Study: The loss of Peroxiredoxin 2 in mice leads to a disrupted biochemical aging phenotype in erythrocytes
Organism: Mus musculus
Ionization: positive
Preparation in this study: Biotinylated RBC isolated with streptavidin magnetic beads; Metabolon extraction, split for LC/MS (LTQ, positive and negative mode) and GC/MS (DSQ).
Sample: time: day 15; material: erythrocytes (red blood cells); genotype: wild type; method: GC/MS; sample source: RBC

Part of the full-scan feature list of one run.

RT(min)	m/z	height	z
6.19	225.1	3.7e6	1
6.19	135.0	3.5e6	1
6.19	131.0	3.0e6	-
6.19	295.9	2.7e6	-
6.19	59.1	1.9e6	-
6.19	192.1	1.7e6	-
6.19	77.0	1.7e6	-
6.19	189.0	1.7e6	-
6.19	205.2	1.6e6	-
6.19	132.1	1.6e6	-
6.19	119.0	1.6e6	-
6.19	295.1	1.5e6	-
6.19	181.0	1.4e6	1
6.19	227.1	1.3e6	1
6.19	103.0	1.2e6	-
6.19	221.1	1.2e6	-
6.19	206.1	1.1e6	-
6.19	71.1	1.1e6	-
6.19	294.3	1.0e6	-
6.19	121.0	1.0e6	1
6.19	117.1	1.0e6	-
6.19	151.1	9.4e5	1
6.19	312.4	9.3e5	-
6.19	146.2	9.1e5	-
6.19	269.1	8.7e5	1
6.19	210.1	8.7e5	-
6.19	190.1	8.3e5	-
6.19	105.0	7.9e5	-
6.19	165.0	7.2e5	-
6.19	179.0	6.5e5	-
6.19	177.0	6.2e5	-
6.19	292.5	6.0e5	-
6.19	311.2	5.6e5	-
6.19	267.1	5.4e5	-
6.19	61.1	5.3e5	-
6.19	183.0	5.3e5	1
6.19	57.0	5.2e5	-
6.19	167.0	5.1e5	1
6.19	116.1	5.1e5	-
6.19	58.1	5.0e5	-
6.19	120.1	4.6e5	-
6.19	281.0	4.5e5	-
6.19	204.4	4.1e5	-
6.19	163.1	3.8e5	-
6.19	89.0	3.8e5	-
6.19	145.2	3.8e5	-
6.19	222.3	3.6e5	-
6.19	180.1	3.5e5	-
6.19	255.0	3.5e5	1
6.19	224.1	3.4e5	-
6.19	291.7	3.4e5	-
6.19	104.0	3.3e5	-
6.19	118.1	3.2e5	-
6.19	123.0	3.2e5	1
6.19	223.2	3.1e5	-
6.19	197.1	3.1e5	1
6.19	87.1	3.0e5	-
6.19	178.0	2.9e5	-
6.19	297.0	6.2e6	-
6.19	91.1	4.2e6	-
6.19	92.1	2.9e6	1
6.19	72.0	2.1e6	-
6.19	115.1	1.3e6	-
6.19	162.2	1.1e6	-
6.19	90.2	4.2e5	-
6.19	78.1	4.2e5	-
6.19	104.1	4.0e5	-
6.19	65.1	3.6e5	-
6.21	298.3	3.5e5	-
6.22	160.3	3.3e5	-
6.22	70.1	7.1e5	-
6.22	128.1	3.8e5	-
6.23	170.2	6.1e5	1
6.38	72.5	3.2e5	-
6.41	73.0	1.6e6	-
6.43	142.2	1.3e6	1
6.43	141.6	3.9e5	-
6.46	341.0	4.2e5	1
6.75	208.1	4.5e5	-
6.75	295.2	3.1e5	-
6.75	73.0	2.6e6	1
6.77	207.1	1.6e6	-
6.90	204.2	2.9e6	1
6.90	218.2	2.1e6	1
6.90	147.1	1.0e6	1
6.90	217.2	3.9e5	-
6.90	188.1	3.2e5	-
6.90	203.2	3.2e5	-
6.91	73.0	3.6e6	1
6.91	72.2	4.6e5	-
6.91	100.1	3.7e5	-
6.91	241.1	3.5e6	1
6.91	256.2	6.6e5	1
6.91	255.2	4.6e5	-
6.91	113.1	3.4e5	-
7.03	216.2	4.3e5	1
7.03	72.2	3.2e5	-
7.10	218.2	3.4e5	-
7.41	126.1	3.1e6	1
7.75	73.1	7.8e5	-
7.75	281.1	2.9e5	1
7.83	92.1	3.9e6	1
7.83	91.1	3.6e6	-
7.83	73.1	1.7e6	1
7.83	190.2	8.9e5	-
7.83	57.2	8.3e5	1
7.83	281.1	6.9e5	1
7.83	77.0	3.9e5	-
7.83	105.1	3.8e5	-
7.83	65.1	3.7e5	-
7.83	133.1	3.1e5	-
7.83	90.0	3.7e5	-
7.88	73.0	1.7e6	-
7.88	147.1	8.5e5	-
7.98	146.9	3.0e5	-
8.07	196.1	8.6e6	1
8.07	73.0	4.8e6	1
8.07	195.1	1.1e6	-
8.07	147.1	9.3e5	1
8.07	77.0	5.4e5	-
8.07	270.2	4.4e5	1
8.08	72.4	6.1e5	-
8.12	232.2	1.3e6	1
8.14	72.3	3.2e5	-
8.15	156.1	5.4e6	1
8.15	73.0	3.9e6	1
8.15	147.1	1.2e6	1
8.15	154.7	4.1e5	-
8.15	258.2	3.1e5	1
8.15	155.2	5.9e5	-
8.15	230.2	4.8e5	-
8.38	73.1	7.4e5	-
8.38	115.2	3.7e5	1
8.80	142.2	8.4e5	1
8.80	70.1	4.0e5	-
8.82	128.0	4.6e5	1
8.82	73.0	1.6e6	-
8.82	246.2	1.4e6	1
8.82	147.1	7.5e5	-
8.82	128.1	5.5e5	1
8.82	75.0	4.1e5	-
9.09	73.1	8.6e5	1
9.09	451.1	8.1e5	1
9.29	218.3	6.8e5	-
9.29	78.1	2.9e5	-
9.30	92.1	3.4e6	1
9.30	91.1	3.2e6	-
9.35	73.0	5.1e6	1
9.35	277.2	3.9e6	1
9.35	292.2	1.6e6	1
9.35	57.1	8.1e5	1
9.35	221.2	8.0e5	1
9.35	276.3	3.4e5	-
9.41	73.1	7.4e5	-
9.42	84.2	5.0e5	1
9.42	156.2	3.5e5	1
9.46	260.2	3.4e5	1
9.56	133.0	2.9e5	-
9.56	73.0	8.4e6	1
9.56	227.2	4.5e6	1
9.56	147.1	4.0e6	1
9.56	203.2	2.5e6	1
9.56	317.2	1.2e6	1
9.56	128.1	9.7e5	-
9.56	156.1	8.6e5	1
9.56	216.2	8.4e5	-
9.56	126.1	6.8e5	-
9.56	188.2	6.3e5	-
9.56	155.2	5.6e5	-
9.56	211.2	4.8e5	-
9.56	226.2	4.3e5	-
9.56	202.2	4.2e5	-
9.56	139.1	3.6e5	-
9.56	131.0	3.5e5	-
9.56	127.2	3.1e5	-
9.57	146.1	3.0e5	-
9.57	72.3	6.6e5	-
9.71	115.2	4.8e5	-
9.72	73.0	2.1e7	1
9.72	75.0	1.4e7	1
9.72	271.2	1.4e7	1
9.72	117.0	1.4e7	1
9.72	129.0	6.8e6	1
9.72	132.1	4.2e6	1
9.72	145.1	3.1e6	1
9.72	131.1	2.7e6	-
9.72	116.1	1.9e6	-
9.72	72.0	1.6e6	-
9.72	57.1	1.0e6	-
9.72	71.1	7.2e5	-
9.72	201.2	6.7e5	1
9.72	56.1	6.4e5	-
9.72	269.5	6.3e5	-
9.72	227.3	6.1e5	1
9.72	95.1	6.0e5	-
9.72	83.1	5.8e5	-
9.72	128.2	5.6e5	-
9.72	144.2	5.3e5	-
9.72	97.1	4.8e5	-
9.72	243.3	4.8e5	1
9.72	270.3	4.7e5	-
9.72	143.1	4.5e5	-
9.72	185.1	3.9e5	1
9.72	70.0	3.7e5	-
9.72	58.1	3.4e5	-
9.72	54.2	3.3e5	-
9.72	84.1	3.1e5	-
9.72	159.2	2.9e5	-
9.72	267.2	2.9e5	-
9.72	171.2	2.8e5	-
9.72	187.2	2.8e5	-
9.72	55.1	3.6e6	-
9.72	145.1	3.5e6	1
9.72	69.1	1.5e6	-
9.72	61.1	6.8e5	-
9.72	70.9	5.4e5	-
9.72	81.1	5.4e5	-
9.72	67.2	4.6e5	-
9.72	59.1	4.0e5	-
9.72	98.1	3.8e5	-
9.72	68.1	2.9e5	-
9.72	114.9	2.9e5	-
9.72	105.1	2.9e5	-
9.74	299.2	9.8e5	1
9.74	357.1	5.5e5	1
9.83	253.2	7.8e5	1
9.83	253.0	6.2e5	1
9.84	73.0	1.7e6	-
9.84	156.1	1.1e6	1
9.84	155.1	7.0e5	-
9.84	75.0	4.5e5	-
9.84	245.2	3.7e5	-
10.03	72.1	1.4e6	-
10.03	299.2	1.2e6	-
10.03	357.2	5.1e5	1
10.03	315.0	3.1e5	-
10.03	387.2	2.8e5	1
10.03	73.0	2.3e7	1
10.03	218.1	2.1e7	1
10.03	226.1	8.7e6	1
10.03	147.1	4.2e6	1
10.03	228.1	3.0e6	1
10.03	100.1	2.0e6	-
10.03	300.2	1.1e6	-
10.03	59.1	7.0e5	1
10.03	133.0	6.2e5	-
10.03	146.1	5.8e5	-
10.03	130.1	5.6e5	-
10.03	211.1	5.3e5	-
10.03	101.1	5.0e5	-
10.03	215.4	5.0e5	-
10.03	301.1	4.9e5	-
10.03	224.2	4.7e5	-
10.03	103.0	4.6e5	1
10.03	302.2	4.4e5	-
10.03	217.1	1.5e6	-
10.03	125.0	8.7e5	-
10.03	224.9	7.9e5	-
10.03	132.1	5.3e5	-
10.03	131.1	4.7e5	-
10.03	71.2	3.7e5	-
10.03	58.1	3.1e5	-
10.03	89.1	2.9e5	-
10.03	127.0	2.9e5	-
10.12	73.0	8.5e5	-
10.12	142.2	4.2e5	-
10.33	73.1	4.7e5	-
10.51	73.0	1.2e6	1
10.61	92.1	3.2e6	1
10.61	91.1	2.7e6	-
10.61	246.3	6.2e5	1
10.61	132.9	3.5e5	-
10.61	57.1	3.3e5	-
10.61	105.1	3.3e5	-
10.73	318.3	3.1e5	-
10.73	73.0	2.0e6	1
10.73	174.2	1.1e6	1
10.73	317.3	7.8e5	-
10.73	147.1	5.6e5	-
10.73	128.1	4.8e5	1
10.73	156.1	4.6e5	1
11.10	147.1	3.1e5	-
11.36	73.0	2.8e6	-
11.36	117.1	1.9e6	1
11.36	313.3	1.7e6	1
11.36	75.0	1.6e6	1
11.36	129.0	9.0e5	-
11.36	132.1	6.4e5	-
11.36	145.1	6.2e5	1
11.36	74.1	5.2e5	-
11.36	55.1	5.0e5	-
11.36	116.2	4.8e5	-
11.36	131.2	3.4e5	-
11.62	274.3	9.2e5	1
11.62	90.0	3.3e5	-
11.62	92.1	4.9e6	1
11.62	91.1	3.7e6	-
11.62	57.1	5.9e5	-
11.62	105.1	4.3e5	-
11.62	133.1	4.2e5	-
11.62	55.1	4.0e5	-
11.62	71.1	3.6e5	-
11.62	104.1	3.2e5	-
11.92	387.2	8.0e5	1
11.92	315.2	6.2e5	-
11.92	369.1	4.2e5	-
11.92	314.2	4.1e5	-
11.92	133.1	2.9e5	-
11.93	299.1	3.8e6	1
11.93	73.1	3.1e6	1
11.93	211.1	1.6e6	1
11.93	297.1	1.4e6	1
11.93	147.1	7.7e5	1
11.93	227.1	5.2e5	1
11.93	225.1	4.5e5	1
11.93	132.9	3.9e5	-
12.01	147.1	6.5e5	-
12.01	299.1	5.1e5	1
12.01	73.0	1.4e6	1
12.04	67.1	3.0e5	-
12.06	128.9	3.0e5	-
12.06	75.0	8.7e5	1
12.06	117.1	5.4e5	1
12.06	339.3	3.0e5	1
12.06	55.1	3.8e5	-
12.15	73.0	2.2e6	1
12.15	75.0	1.4e6	1
12.15	341.3	1.1e6	1
12.15	129.1	6.6e5	-
12.15	132.1	6.1e5	-
12.15	145.1	5.8e5	-
12.15	131.1	3.0e5	-
12.16	117.1	1.5e6	1
12.16	55.1	4.9e5	-
12.41	92.1	4.0e6	1
12.41	91.1	2.8e6	-
12.41	302.4	7.2e5	1
12.41	57.2	4.8e5	1
12.41	133.1	4.7e5	-
12.41	90.3	4.7e5	-
12.41	55.1	3.5e5	-
12.41	71.1	3.2e5	-
12.59	73.0	8.2e5	-
12.59	75.0	5.7e5	-
12.59	79.1	3.2e5	-
12.59	80.0	3.2e5	-
12.59	91.1	3.0e5	-
12.71	147.1	3.8e5	-
13.07	92.1	4.4e6	1
13.07	91.1	3.6e6	-
13.07	330.4	7.0e5	1
13.07	57.2	6.1e5	-
13.07	133.1	4.5e5	-
13.07	105.1	4.2e5	-
13.07	55.2	3.8e5	-
13.07	71.1	3.4e5	-
13.07	104.1	2.9e5	-
13.11	149.1	3.2e5	1
13.37	73.0	1.5e6	1
13.52	72.5	2.9e5	-
14.12	206.5	3.3e5	-
14.18	206.3	2.8e5	-
14.38	340.7	3.0e5	-
14.47	206.5	4.3e5	-
14.71	333.4	2.7e6	1
14.71	359.4	1.9e6	1
14.71	374.5	1.8e6	1
14.71	373.4	1.3e6	-
14.71	332.4	9.7e5	-
14.71	261.3	8.8e5	-
14.71	139.2	6.4e5	-
14.71	166.2	6.0e5	-
14.71	152.2	5.8e5	-
14.71	126.2	5.8e5	-
14.71	302.3	4.7e5	-
14.71	358.4	4.1e5	-
14.71	464.5	4.1e5	1
14.71	262.3	3.6e5	1
14.71	372.4	3.3e5	-
14.71	357.2	3.1e5	-
14.71	449.5	3.1e5	1
14.71	125.1	1.4e6	-
14.71	76.1	1.2e6	-
14.71	151.2	1.2e6	-
14.71	165.2	1.1e6	-
14.71	150.2	9.3e5	-
14.71	164.3	8.3e5	-
14.71	136.2	7.6e5	-
14.71	124.2	7.5e5	-
14.71	221.2	7.0e5	1
14.71	113.1	7.0e5	-
14.71	99.1	5.5e5	-
14.71	112.1	5.2e5	-
14.71	167.2	5.2e5	-
14.71	98.2	4.9e5	-
14.71	220.3	4.6e5	-
14.71	190.3	4.5e5	-
14.71	178.2	4.2e5	-
14.71	138.2	3.9e5	-
14.72	153.2	5.7e5	-
